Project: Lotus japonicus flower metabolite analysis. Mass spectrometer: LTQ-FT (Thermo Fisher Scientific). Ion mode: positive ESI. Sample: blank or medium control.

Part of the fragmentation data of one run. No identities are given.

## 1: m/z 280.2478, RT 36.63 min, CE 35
149.0215 / 391, 167.1333 / 125, 201.0785 / 74, 204.8382 / 999
205.9428 / 56, 221.0824 / 21, 222.8237 / 20, 233.0661 / 160
234.0496 / 154, 235.0377 / 160, 238.0337 / 51, 238.9066 / 33
240.1506 / 50, 249.0085 / 115, 260.9719 / 40, 263.1207 / 47
263.9806 / 20, 265.0317 / 38

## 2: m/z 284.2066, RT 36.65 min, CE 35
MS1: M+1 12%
239.1076 / 999, 240.1148 / 106

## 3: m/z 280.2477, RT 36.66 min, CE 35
149.0893 / 318, 167.0320 / 96, 201.0704 / 87, 202.1659 / 25
205.0876 / 999, 205.9753 / 80, 221.1105 / 43, 233.0537 / 173
234.0556 / 134, 235.0597 / 250, 236.1405 / 23, 238.2001 / 53
239.1507 / 37, 249.1176 / 156, 261.1857 / 50, 262.9477 / 94
265.1104 / 78

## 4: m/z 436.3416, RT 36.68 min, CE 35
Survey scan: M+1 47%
149.1274 / 21, 390.9760 / 999, 391.9761 / 242

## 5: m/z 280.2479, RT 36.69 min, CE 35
149.0042 / 386, 167.0249 / 77, 193.0549 / 21, 201.1677 / 85
204.8232 / 999, 205.9410 / 60, 233.1236 / 163, 234.0476 / 143
235.1230 / 214, 237.0081 / 25, 238.1472 / 35, 239.3039 / 41
240.1915 / 21, 249.0173 / 116, 261.2261 / 50, 262.1224 / 34
263.0661 / 74, 265.2299 / 46

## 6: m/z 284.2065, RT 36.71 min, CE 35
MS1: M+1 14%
239.1142 / 999, 240.1096 / 106

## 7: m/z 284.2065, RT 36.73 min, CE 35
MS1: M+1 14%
239.1403 / 999, 240.1126 / 106

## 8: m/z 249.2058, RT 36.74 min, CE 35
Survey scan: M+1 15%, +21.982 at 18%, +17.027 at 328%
101.0804 / 57, 115.0465 / 331, 116.1340 / 27, 117.0177 / 128
173.0118 / 999, 174.0869 / 105, 175.0024 / 71, 231.0247 / 50

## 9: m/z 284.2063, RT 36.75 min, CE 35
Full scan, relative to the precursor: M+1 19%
239.0849 / 999, 240.1096 / 98

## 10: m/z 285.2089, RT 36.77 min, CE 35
239.1470 / 999, 240.2013 / 104

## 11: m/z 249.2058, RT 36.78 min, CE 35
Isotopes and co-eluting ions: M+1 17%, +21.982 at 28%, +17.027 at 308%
100.9797 / 60, 114.9860 / 319, 117.1468 / 117, 173.0406 / 999
174.1345 / 104, 175.0750 / 47, 231.0120 / 48

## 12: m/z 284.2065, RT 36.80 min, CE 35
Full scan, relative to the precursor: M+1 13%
239.1245 / 999, 240.1548 / 98
